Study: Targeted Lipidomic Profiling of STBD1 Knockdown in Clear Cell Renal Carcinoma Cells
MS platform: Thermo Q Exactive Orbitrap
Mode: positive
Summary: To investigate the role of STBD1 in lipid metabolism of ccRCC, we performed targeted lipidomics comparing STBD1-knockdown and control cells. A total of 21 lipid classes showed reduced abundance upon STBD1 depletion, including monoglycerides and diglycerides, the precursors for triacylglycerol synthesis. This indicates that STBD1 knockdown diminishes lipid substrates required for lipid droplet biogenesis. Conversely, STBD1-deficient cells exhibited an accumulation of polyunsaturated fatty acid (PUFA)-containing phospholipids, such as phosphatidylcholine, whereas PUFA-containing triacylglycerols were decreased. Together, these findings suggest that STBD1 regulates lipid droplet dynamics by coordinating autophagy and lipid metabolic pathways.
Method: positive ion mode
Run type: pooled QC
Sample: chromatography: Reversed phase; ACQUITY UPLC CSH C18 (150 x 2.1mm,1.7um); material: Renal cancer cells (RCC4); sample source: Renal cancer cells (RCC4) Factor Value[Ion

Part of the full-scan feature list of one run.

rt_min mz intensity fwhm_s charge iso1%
2.58 537.150 8.9e4 10 1 45
2.58 399.395 6.5e4 10 1 23
2.58 445.121 3.7e4 10 - -
2.60 540.448 1.5e5 12 1 29
2.60 550.388 1.1e5 12 - -
2.60 223.064 8.4e4 11 - -
2.60 557.562 6.9e4 12 1 45
2.60 398.374 5.2e4 11 1 22
2.60 484.367 5.2e4 13 2 57
2.60 568.192 5.2e4 11 1 47
2.60 430.390 3.9e4 13 - -
2.60 582.209 3.6e4 10 1 46
2.63 460.400 6.4e4 10 - -
2.63 753.567 5.9e4 18 - -
2.63 462.354 4.0e4 10 2 45
2.66 482.325 4.3e5 12 1 26
2.66 374.363 3.6e5 10 1 23
2.66 369.384 1.9e5 8 1 22
2.66 298.347 8.3e4 10 1 21
2.66 477.319 6.4e4 12 1 22
2.66 504.307 4.7e4 10 - -
2.66 399.309 4.4e4 10 - -
2.66 668.825 4.4e4 20 - -
2.66 526.289 4.0e4 10 - -
2.69 496.421 1.3e5 10 1 30
2.69 478.439 8.5e4 12 1 34
2.69 862.648 5.1e4 12 1 53
2.69 803.598 4.1e4 20 2 88
2.72 416.374 6.5e5 11 1 25
2.72 438.356 3.6e5 10 1 27
2.72 284.331 1.1e5 11 1 28
2.72 408.395 9.4e4 11 1 30
2.74 394.330 1.9e5 8 1 21
2.74 818.621 7.0e4 11 1 49
2.74 473.303 4.5e4 10 - -
2.74 654.149 3.6e4 23 - -
2.77 457.329 2.5e5 10 1 31
2.77 282.279 1.3e5 13 1 21
2.77 452.395 9.5e4 11 1 30
2.77 413.410 3.9e4 12 - -
2.77 660.405 3.6e4 8 1 41
2.80 707.504 1.0e5 7 1 38
2.80 724.590 9.9e4 10 1 41
2.80 678.472 5.1e4 10 1 38
2.80 323.342 3.6e4 10 - -
2.80 636.461 3.6e4 10 - -
2.82 713.513 6.1e5 8 1 42
2.82 686.575 4.9e5 7 1 42
2.82 690.533 2.3e5 8 - -
2.82 353.266 2.3e5 10 1 21
2.82 415.236 2.1e5 10 1 20
2.82 530.406 1.6e5 11 1 37
2.82 712.515 1.4e5 8 - -
2.82 685.578 1.2e5 7 - -
2.82 714.609 1.1e5 7 1 41
2.82 256.227 1.1e5 8 - -
2.82 313.274 1.0e5 11 1 24
2.82 774.595 8.9e4 11 1 41
2.82 729.486 8.8e4 7 1 41
2.82 700.590 7.8e4 7 1 50
2.82 709.540 7.8e4 7 1 39
2.82 483.225 7.7e4 10 1 23
2.82 398.363 7.4e4 10 - -
2.82 717.547 6.8e4 7 - -
2.82 728.623 6.6e4 7 1 49
2.82 520.171 6.3e4 10 - -
2.82 712.589 4.2e4 7 - -
2.82 331.284 4.2e4 13 - -
2.82 745.515 3.9e4 7 - -
2.85 781.584 2.0e5 18 2 83
2.85 730.568 8.7e4 11 1 48
2.85 328.321 6.0e4 10 - -
2.85 408.368 4.2e4 15 - -
2.85 391.342 4.1e4 11 - -
2.85 704.486 4.0e4 11 - -
2.88 211.169 5.2e5 10 1 12
2.88 271.227 4.2e5 10 1 17
2.88 406.293 3.9e5 10 1 24
2.88 227.212 3.9e5 10 1 15
2.88 417.368 3.2e5 10 1 23
2.88 226.180 2.6e5 10 1 13
2.88 371.101 2.2e5 10 1 30
2.88 270.243 1.9e5 10 1 19
2.88 209.154 1.8e5 10 - -
2.88 487.447 1.5e5 8 1 34
2.88 244.191 1.4e5 10 1 11
2.88 459.416 1.2e5 8 1 25
2.88 473.432 1.1e5 8 1 25
2.88 229.180 1.0e5 10 - -
2.88 508.377 9.8e4 13 1 33
2.88 334.308 7.6e4 8 - -
2.88 368.316 6.9e4 10 1 31
2.88 624.464 5.5e4 18 - -
2.88 208.170 5.1e4 10 - -
2.88 694.466 4.3e4 10 - -
2.88 355.070 4.3e4 10 - -
2.88 854.632 3.9e4 19 2 134
2.88 639.140 3.8e4 24 3 101
2.88 658.821 3.8e4 23 - -
2.88 206.152 3.7e4 13 - -
2.88 294.168 3.6e4 8 - -
2.91 266.173 8.0e5 10 1 13
2.91 431.385 7.4e5 10 1 29
2.91 221.175 7.0e5 10 1 14
2.91 430.364 6.7e5 8 1 25
2.91 445.400 5.2e5 10 1 28
2.91 362.303 5.0e5 10 1 24
2.91 457.473 2.3e5 11 1 32
2.91 210.185 2.1e5 10 1 19
2.91 222.183 1.5e5 10 - -
2.91 236.162 1.0e5 10 - -
2.91 220.167 9.7e4 10 - -
2.91 237.149 9.3e4 10 - -
2.91 383.400 7.3e4 8 - -
2.91 249.170 6.1e4 8 - -
2.91 444.380 5.8e4 8 - -
2.91 687.838 4.4e4 13 3 110
2.91 579.427 4.1e4 10 2 73
2.91 347.316 4.0e4 8 - -
2.91 386.326 3.8e4 11 - -
2.93 501.500 1.8e5 11 1 31
2.93 686.542 9.6e4 10 1 37
2.93 460.400 5.0e4 10 1 34
2.93 609.789 4.9e4 15 3 89
2.93 266.152 4.9e4 10 - -
2.96 832.618 4.9e4 18 2 116
2.96 624.799 4.8e4 19 3 65
2.96 521.346 3.8e4 15 - -
2.98 810.605 2.0e5 20 - -
2.98 416.374 1.4e5 10 - -
2.98 642.516 7.7e4 10 1 41
2.98 438.356 6.8e4 10 1 33
2.98 632.415 4.8e4 7 1 36
2.98 812.111 4.4e4 16 - -
2.98 627.459 4.2e4 11 1 52
2.98 351.374 3.8e4 10 - -
3.01 356.353 9.3e4 10 1 22
3.01 653.283 6.6e4 10 - -
3.01 344.262 5.5e4 12 1 22
3.01 340.358 4.8e4 8 - -
3.04 510.393 2.1e5 13 1 32
3.04 670.310 3.9e4 12 1 45
3.07 466.330 4.5e5 12 1 27
3.07 411.308 2.6e5 10 1 25
3.07 256.227 6.3e4 10 - -
3.07 598.490 5.8e4 12 1 40
3.07 488.313 4.7e4 12 - -
3.07 510.294 4.3e4 12 - -
3.10 707.519 3.7e4 26 3 74
3.12 811.107 1.9e5 20 2 53
3.12 876.591 5.3e4 18 2 75
3.12 883.653 4.0e4 21 2 107
3.12 898.604 3.7e4 18 2 90
3.15 424.283 6.5e5 10 1 23
3.15 266.173 4.9e5 10 1 15
3.15 221.175 4.5e5 10 1 11
3.15 430.364 3.2e5 10 1 22
3.15 211.169 2.7e5 10 1 15
3.15 445.400 2.0e5 10 - -
3.15 417.369 1.7e5 8 1 19
3.15 227.212 1.4e5 10 - -
3.15 236.162 1.0e5 10 - -
3.15 222.183 8.7e4 10 - -
3.15 245.175 8.1e4 10 - -
3.15 227.164 7.3e4 10 - -
3.15 210.185 7.2e4 10 - -
3.15 554.463 5.3e4 10 - -
3.15 264.157 3.9e4 8 - -
3.18 250.178 8.8e5 10 1 16
3.18 244.191 5.5e5 10 1 14
3.18 362.303 3.7e5 10 1 21
3.18 431.385 3.0e5 10 1 27
3.18 271.227 2.4e5 10 1 20
3.18 226.180 1.8e5 10 1 15
3.18 287.222 1.4e5 10 1 19
3.18 294.168 1.0e5 10 - -
3.18 209.154 1.0e5 10 1 13
3.18 237.149 1.0e5 10 1 18
3.18 270.243 1.0e5 10 1 21
3.18 220.167 9.8e4 10 - -
3.18 573.557 9.5e4 11 1 37
3.18 334.308 7.4e4 10 1 22
3.18 298.347 6.9e4 10 - -
3.18 465.319 4.9e4 23 - -
3.18 249.170 4.5e4 10 - -
3.18 793.628 4.5e4 6 1 70
3.18 644.146 4.2e4 23 3 59
3.21 391.342 4.4e5 10 1 22
3.21 468.346 1.7e5 10 1 22
3.21 439.214 1.4e5 58 - -
3.21 546.378 7.0e4 11 1 35
3.21 408.369 6.1e4 11 1 24
3.21 854.579 5.9e4 16 2 117
3.21 692.510 4.7e4 13 3 113
3.21 861.640 4.2e4 20 2 125
3.21 629.136 3.8e4 20 3 135
3.21 360.362 3.6e4 10 - -
3.23 453.229 2.1e5 58 - -
3.23 840.128 2.0e5 20 2 61
3.23 429.298 1.1e5 10 1 31
3.23 539.350 9.8e4 8 1 35
3.23 538.445 8.9e4 10 1 44
3.23 832.565 8.7e4 15 2 74
3.23 565.762 5.4e4 18 - -
3.23 541.422 4.8e4 13 1 41
3.23 913.175 3.9e4 18 - -
3.23 510.437 3.7e4 10 - -
3.26 677.834 4.5e4 22 3 108
3.26 934.687 3.8e4 18 2 98
3.28 678.472 5.1e4 15 1 37
3.28 614.795 3.9e4 21 3 72
3.31 839.627 2.0e5 20 1 60
3.31 566.097 5.6e4 18 3 58
3.34 529.531 2.0e5 12 1 33
3.34 810.552 7.2e4 18 2 77
3.34 663.159 3.9e4 20 3 109
3.37 565.366 3.6e5 8 1 32
3.37 398.436 2.9e5 10 1 29
3.37 439.340 1.3e5 10 1 28
3.37 412.415 8.4e4 12 1 30
3.37 788.538 6.6e4 20 2 86
3.37 543.384 6.3e4 10 - -
3.37 581.340 5.0e4 10 1 34
3.37 562.484 4.2e4 10 1 39
3.37 912.674 3.6e4 20 - -
3.45 766.525 5.7e4 19 2 93
3.48 328.321 1.5e5 9 1 23
3.48 340.394 1.4e5 10 1 25
3.48 890.661 3.7e4 18 2 105
3.51 352.109 1.1e5 58 - -
3.51 423.468 1.0e5 10 1 27
3.51 558.408 5.1e4 10 1 43
3.51 585.779 4.3e4 19 - -
3.54 457.287 7.2e4 10 1 31
3.57 633.808 3.9e4 22 1 33
3.59 585.110 9.0e4 20 3 89
3.59 744.512 5.4e4 19 2 75
3.62 868.648 1.7e5 20 2 102
3.65 316.309 1.7e5 12 2 38
3.65 455.335 8.5e4 10 1 25
3.68 722.499 3.9e4 19 2 89
3.68 339.288 3.8e4 8 - -
3.68 284.295 3.8e4 20 1 25
3.71 552.403 4.7e4 12 1 32
3.71 682.840 4.2e4 24 - -
3.71 338.093 4.1e4 60 - -
3.71 411.309 3.9e4 12 - -
3.71 413.267 3.6e4 63 1 24
3.73 371.102 1.9e5 13 1 28
3.73 667.831 4.7e4 19 3 81
3.73 655.206 4.6e4 12 1 62
3.73 634.146 4.5e4 27 - -
3.73 355.070 3.7e4 12 1 27
3.76 628.196 6.2e5 13 1 58
3.76 633.151 7.4e4 12 - -
3.76 445.120 6.0e4 13 1 41
3.76 223.064 5.7e4 13 - -
3.76 649.125 4.8e4 8 1 61
3.87 602.464 1.2e5 12 1 46
3.87 653.155 3.9e4 20 3 87
3.90 897.669 1.5e5 22 2 104
3.90 427.340 9.2e4 8 1 24
3.90 816.576 5.6e4 10 1 51
3.90 350.893 5.5e4 20 - -
3.93 651.405 4.3e5 8 1 40
3.93 383.352 4.9e4 7 - -
3.93 790.560 4.5e4 10 1 53
3.93 295.957 4.0e4 10 - -
3.93 418.880 3.7e4 42 - -
3.93 306.895 3.7e4 12 - -
3.96 673.387 2.4e5 8 1 41
3.96 310.311 6.6e4 8 - -
3.96 422.324 4.5e4 10 1 28
3.98 681.496 4.5e4 12 2 76
4.04 659.483 4.7e4 11 2 86
4.07 426.467 4.3e4 8 - -
4.09 436.340 9.1e4 10 1 27
4.12 623.804 1.6e5 19 1 28
4.12 763.566 1.2e5 8 1 36
4.12 256.227 9.3e4 10 - -
4.12 785.547 9.2e4 8 1 46
4.12 677.420 8.0e4 12 1 35
4.12 769.644 8.0e4 10 - -
4.12 481.331 5.3e4 15 1 33
4.12 501.227 5.2e4 10 - -
4.12 637.469 5.1e4 13 2 87
4.12 533.237 4.7e4 10 - -
4.12 474.379 4.6e4 25 1 31
4.12 316.870 3.9e4 39 - -
4.15 769.574 7.8e5 8 1 44
4.15 742.637 5.8e5 7 1 46
4.15 746.595 2.6e5 10 - -
4.15 443.268 2.5e5 10 1 28
4.15 768.578 1.7e5 10 - -
4.15 741.640 1.3e5 7 - -
4.15 511.256 1.3e5 10 1 28
4.15 770.671 9.1e4 10 1 62
4.15 341.305 8.9e4 11 1 20
4.15 784.686 7.9e4 7 1 50
4.15 765.603 7.8e4 10 1 44
4.15 756.653 7.7e4 10 1 36
4.15 548.202 7.7e4 11 1 23
4.15 559.361 5.5e4 10 1 43
4.15 359.316 5.4e4 8 - -
4.15 801.576 4.7e4 7 - -
4.15 427.291 4.7e4 7 - -
4.15 760.647 4.4e4 7 - -
4.15 616.190 3.9e4 11 - -
4.15 502.411 3.7e4 13 - -
4.17 485.504 7.2e5 11 1 30
4.17 381.298 3.6e5 11 1 26
4.17 615.456 5.3e4 11 2 73
4.17 672.501 4.0e4 21 - -
4.20 786.480 6.6e5 10 1 63
4.20 800.495 5.6e5 10 1 55
4.20 500.468 3.6e5 10 1 34
4.20 758.450 2.1e5 10 1 61
4.20 926.689 1.5e5 21 2 99
4.20 431.228 1.0e5 11 - -
4.20 507.366 7.9e4 16 1 35
4.20 721.200 3.8e4 19 - -
4.23 699.375 4.8e5 11 1 44
4.23 565.302 3.4e5 11 1 36
4.23 744.435 2.3e5 10 1 57
4.23 772.464 2.3e5 10 1 55
4.23 730.417 1.2e5 10 1 51
4.23 441.478 5.2e4 11 1 46
4.26 757.428 2.0e5 6 - -
4.26 743.412 1.8e5 8 - -
4.26 529.531 8.7e4 11 1 35
4.26 593.443 6.6e4 10 2 59
4.26 522.450 4.0e4 8 - -
4.26 672.836 4.0e4 19 3 65
4.26 336.326 3.6e4 11 - -
4.28 721.357 2.9e5 9 1 51
4.28 445.120 2.4e5 10 1 35
4.28 624.138 1.7e5 19 3 61
4.28 618.463 4.3e4 9 - -
4.28 657.826 3.6e4 21 1 48
4.31 367.336 7.0e4 11 1 31
4.31 737.330 6.0e4 10 1 58
4.31 721.535 4.0e4 19 - -
4.33 429.240 6.1e5 11 1 27
4.33 803.544 3.5e5 8 1 56
4.33 454.293 1.7e5 8 1 22
4.33 522.205 8.6e4 10 1 45
4.33 436.341 7.6e4 18 1 23
4.33 492.405 6.2e4 10 - -
4.33 571.430 5.8e4 13 2 65
4.33 706.859 3.7e4 26 3 68
4.33 478.389 3.7e4 10 1 40
4.36 391.284 8.8e5 10 1 26
4.36 279.159 1.7e5 10 1 20
4.36 450.358 7.2e4 10 1 29
4.39 312.326 5.0e4 11 - -
4.39 401.342 3.8e4 11 - -
4.42 549.918 3.8e4 10 - -
4.47 643.151 1.4e5 23 3 105
4.47 478.423 1.1e5 10 1 29
4.47 256.227 5.3e4 11 1 22
4.50 372.293 1.2e5 15 1 27
4.50 955.710 1.1e5 24 2 96
4.50 393.298 6.1e4 8 1 19
4.50 527.404 4.3e4 11 2 77
4.61 494.361 4.4e4 21 1 30
4.64 601.589 3.6e4 10 - -
4.72 269.247 4.1e4 19 - -
4.74 441.355 7.9e5 8 1 26
4.74 223.169 7.1e4 18 - -
4.74 736.446 6.6e4 11 1 50
4.74 458.420 5.4e4 5 - -
4.74 488.394 4.1e4 14 - -
4.74 436.399 4.1e4 8 - -
4.74 246.243 3.6e4 29 - -
4.74 677.173 3.6e4 14 3 133
4.77 1263.597 7.0e5 10 1 77
4.77 684.319 7.0e5 11 1 40
4.77 694.399 5.8e5 11 1 55
4.77 679.363 4.3e5 11 - -
4.77 681.366 2.6e5 11 1 42
4.77 419.373 1.9e5 8 - -
4.77 664.352 1.4e5 10 - -
4.77 565.248 1.3e5 11 1 40
4.77 1061.659 6.3e4 8 1 91
4.77 696.310 5.3e4 11 - -
4.77 726.206 5.1e4 13 3 89
4.77 538.144 5.1e4 10 - -
4.77 557.807 4.6e4 9 - -
4.77 540.026 4.6e4 8 - -
4.77 750.049 4.4e4 9 - -
4.77 662.337 3.8e4 9 - -
4.77 553.804 3.8e4 6 - -
4.77 711.279 3.6e4 11 - -
4.80 984.730 1.1e5 21 1 59
4.80 1279.571 6.2e4 9 1 78
4.82 711.530 4.9e4 8 - -
4.85 453.229 2.7e5 77 - -
4.85 407.385 1.9e5 8 1 22
4.85 662.498 1.6e5 19 3 107
4.85 557.562 1.5e5 11 1 43
